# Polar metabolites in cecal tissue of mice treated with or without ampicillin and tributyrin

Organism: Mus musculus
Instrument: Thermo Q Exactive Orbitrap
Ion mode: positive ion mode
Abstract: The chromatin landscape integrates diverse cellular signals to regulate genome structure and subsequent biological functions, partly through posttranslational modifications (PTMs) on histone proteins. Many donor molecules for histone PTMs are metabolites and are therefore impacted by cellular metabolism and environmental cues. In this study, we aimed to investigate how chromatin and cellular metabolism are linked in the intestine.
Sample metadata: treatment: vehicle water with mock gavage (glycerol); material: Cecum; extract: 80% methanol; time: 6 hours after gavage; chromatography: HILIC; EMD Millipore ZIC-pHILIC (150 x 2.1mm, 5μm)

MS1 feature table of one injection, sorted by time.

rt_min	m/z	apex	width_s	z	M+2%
13.78	381.079	1.7e5	12	-	-
13.78	244.191	1.4e5	33	-	-
13.78	256.166	7.9e4	19	-	-
13.78	169.036	7.3e4	8	-	-
13.78	113.034	7.0e4	17	-	-
13.78	142.086	6.5e4	25	-	-
13.78	174.087	6.5e4	19	-	-
13.78	264.108	6.2e4	10	-	-
13.78	148.060	5.8e4	21	-	-
13.78	150.058	5.5e4	13	-	-
13.78	137.065	4.8e4	15	-	-
13.78	198.149	4.5e4	19	-	-
13.79	576.194	4.8e4	10	1	-
13.82	248.113	6.7e5	13	1	-
13.82	204.087	2.8e5	13	-	-
13.82	365.105	2.7e5	13	-	-
13.82	328.114	1.9e5	12	-	-
13.82	89.071	1.4e5	33	-	-
13.82	185.960	1.2e5	10	-	-
13.82	234.097	1.2e5	13	-	-
13.82	308.091	1.2e5	21	-	-
13.82	234.108	1.1e5	13	-	-
13.82	360.150	9.6e4	12	-	-
13.82	214.099	9.1e4	29	-	-
13.82	84.056	8.3e4	31	-	-
13.82	338.342	8.3e4	25	-	-
13.82	344.089	8.0e4	8	-	-
13.82	190.082	6.5e4	23	-	-
13.82	138.066	6.5e4	23	-	-
13.82	360.062	6.0e4	8	-	-
13.82	219.098	5.4e4	12	-	-
13.82	207.159	5.2e4	19	-	-
13.82	358.126	4.7e4	10	-	-
13.82	713.068	4.4e4	10	-	-
13.85	175.108	4.8e5	13	-	-
13.85	176.103	2.4e5	15	-	-
13.85	117.066	1.2e5	19	-	-
13.85	169.986	1.0e5	8	-	-
13.85	206.102	1.0e5	19	-	-
13.85	244.118	9.7e4	25	-	-
13.85	172.097	8.3e4	25	-	-
13.85	192.065	7.5e4	13	-	-
13.85	157.097	7.1e4	21	-	-
13.85	139.050	6.9e4	25	-	-
13.85	76.039	6.5e4	23	-	-
13.85	232.129	5.1e4	12	-	-
13.85	272.113	5.0e4	19	-	-
13.85	269.107	4.9e4	23	-	-
13.85	115.063	4.9e4	21	-	-
13.88	90.091	6.7e5	29	-	-
13.88	101.060	4.0e5	8	-	-
13.88	282.118	2.1e5	15	-	-
13.88	252.108	1.9e5	19	-	-
13.88	124.039	1.5e5	111	-	-
13.88	111.055	1.3e5	33	-	-
13.88	161.092	1.2e5	11	-	-
13.88	163.978	1.1e5	15	-	-
13.88	173.092	9.1e4	23	-	-
13.88	105.067	6.3e4	10	-	-
13.88	307.150	6.1e4	11	-	-
13.89	795.060	9.0e4	8	1	28
13.89	811.033	6.0e4	6	-	-
13.91	206.152	1.9e5	23	-	-
13.91	332.075	1.6e5	11	-	-
13.91	127.015	1.3e5	11	-	-
13.91	72.044	1.1e5	13	-	-
13.91	315.158	1.0e5	13	-	-
13.91	246.079	9.5e4	19	-	-
13.91	156.102	9.0e4	33	-	-
13.91	137.046	8.1e4	31	-	-
13.91	98.984	8.0e4	13	-	-
13.91	178.107	6.4e4	8	-	-
13.91	81.045	5.3e4	27	-	-
13.91	68.049	5.2e4	8	-	-
13.91	141.091	4.5e4	21	-	-
13.92	773.077	5.8e5	10	1	28
13.92	523.049	2.5e5	10	1	16
13.92	539.023	1.2e5	10	1	23
13.92	789.050	7.0e4	10	1	39
13.92	446.187	6.3e4	17	1	-
13.92	648.063	6.1e4	8	1	-
13.94	190.119	2.8e5	19	-	-
13.94	128.071	1.9e5	46	-	-
13.94	276.119	1.7e5	17	-	-
13.94	115.086	7.0e4	23	-	-
13.94	98.071	5.4e4	25	-	-
13.94	116.143	4.9e4	17	-	-
13.98	69.033	2.5e5	17	-	-
13.98	87.063	1.7e5	19	-	-
13.98	361.183	1.0e5	13	-	-
13.98	106.075	9.3e4	19	-	-
13.98	813.602	5.7e4	23	-	-
14.01	151.096	1.3e5	11	-	-
14.01	158.118	1.0e5	46	-	-
14.01	74.023	8.4e4	11	-	-
14.01	292.103	8.3e4	10	-	-
14.01	101.079	5.5e4	13	-	-
14.01	751.095	3.9e5	27	1	29
14.01	688.588	7.0e4	23	1	17
14.01	768.122	6.8e4	21	-	-
14.01	697.102	5.6e4	21	1	20
14.01	759.608	4.7e4	21	1	-
14.04	132.054	4.2e5	23	-	-
14.04	310.113	2.4e5	15	-	-
14.04	59.037	1.5e5	23	-	-
14.04	80.049	1.2e5	29	-	-
14.04	96.044	9.7e4	36	-	-
14.04	226.180	8.4e4	34	-	-
14.07	130.086	2.6e5	281	-	-
14.07	72.081	1.7e5	73	-	-
14.07	80.964	1.2e5	13	-	-
14.07	129.021	1.0e5	19	-	-
14.07	168.096	7.2e4	11	-	-
14.10	120.102	5.1e5	61	-	-
14.10	376.052	4.9e5	13	-	-
14.10	56.050	4.7e5	23	-	-
14.10	131.047	2.6e5	17	-	-
14.11	626.081	6.5e5	27	1	23
14.11	574.095	2.0e5	13	1	-
14.11	518.093	5.5e4	25	1	18
14.13	104.107	5.3e5	17	-	-
14.13	127.019	4.7e5	15	-	-
14.13	75.031	1.5e5	17	-	-
14.13	126.067	1.1e5	9	-	-
14.13	125.976	9.4e4	11	-	-
14.14	522.121	2.5e5	19	1	11
14.14	647.135	1.3e5	23	1	19
14.14	772.150	1.1e5	21	-	-
14.17	102.128	5.0e5	46	-	-
14.17	147.018	2.0e5	17	-	-
14.17	358.164	2.0e5	23	-	-
14.17	145.108	2.0e5	38	-	-
14.17	57.021	8.8e4	17	-	-
14.20	256.101	1.3e5	23	-	-
14.20	203.114	1.1e5	15	-	-
14.23	187.144	4.0e5	17	-	-
14.23	104.107	3.6e5	13	-	-
14.23	189.087	1.4e5	15	-	-
14.23	111.055	1.0e5	62	-	-
14.23	143.154	5.9e4	8	-	-
14.26	198.124	6.9e5	13	1	-
14.26	72.982	4.6e5	11	-	-
14.26	161.129	1.2e5	13	-	-
14.26	168.077	7.2e4	31	-	-
14.29	242.113	2.4e5	13	-	-
14.29	119.058	1.2e5	13	-	-
14.29	58.065	1.2e5	6	-	-
14.29	296.116	5.5e4	27	-	-
14.29	220.118	5.4e4	14	-	-
14.29	345.078	4.9e4	10	-	-
14.32	148.097	1.8e5	75	-	-
14.32	273.148	7.6e4	21	-	-
14.32	342.166	5.2e4	8	-	-
14.32	146.165	5.0e4	21	-	-
14.32	122.071	4.7e4	25	-	-
14.33	773.077	6.3e5	10	1	29
14.33	523.049	3.3e5	12	1	16
14.33	539.023	1.4e5	12	1	25
14.33	789.050	7.0e4	11	1	39
14.33	648.062	7.0e4	10	1	-
14.36	255.098	7.7e5	38	-	-
14.36	114.091	4.4e5	115	-	-
14.36	144.982	3.7e5	73	-	-
14.36	115.069	2.2e5	196	-	-
14.36	168.029	1.6e5	17	-	-
14.36	217.118	1.1e5	12	-	-
14.36	101.034	1.1e5	15	-	-
14.36	398.033	1.1e5	10	-	-
14.36	246.080	1.0e5	25	-	-
14.36	230.096	9.4e4	15	-	-
14.36	157.170	8.3e4	54	-	-
14.36	110.060	5.9e4	52	-	-
14.36	232.093	5.8e4	8	-	-
14.36	222.097	5.7e4	19	-	-
14.36	267.127	5.0e4	17	-	-
14.36	248.113	4.9e4	16	-	-
14.36	91.058	4.6e4	44	-	-
14.36	795.060	9.0e4	10	1	32
14.36	811.033	6.2e4	10	1	30
14.39	148.004	4.8e5	14	-	-
14.39	112.087	4.8e5	59	-	-
14.39	162.076	3.7e5	17	-	-
14.39	169.058	1.8e5	12	-	-
14.39	163.978	1.5e5	12	-	-
14.39	185.032	1.2e5	12	-	-
14.39	329.149	1.1e5	12	-	-
14.39	273.019	4.9e4	10	-	-
14.42	79.043	1.4e5	16	-	-
14.42	169.986	1.4e5	14	-	-
14.42	198.076	1.4e5	16	-	-
14.42	201.054	9.7e4	14	-	-
14.42	185.960	7.6e4	14	-	-
14.42	164.085	7.5e4	19	-	-
14.42	157.074	6.8e4	16	-	-
14.42	116.107	6.1e4	50	-	-
14.42	187.133	5.9e4	23	-	-
14.42	218.102	5.2e4	31	-	-
14.42	113.034	4.8e4	48	-	-
14.45	155.043	5.4e5	10	-	-
14.45	59.061	5.0e5	77	-	-
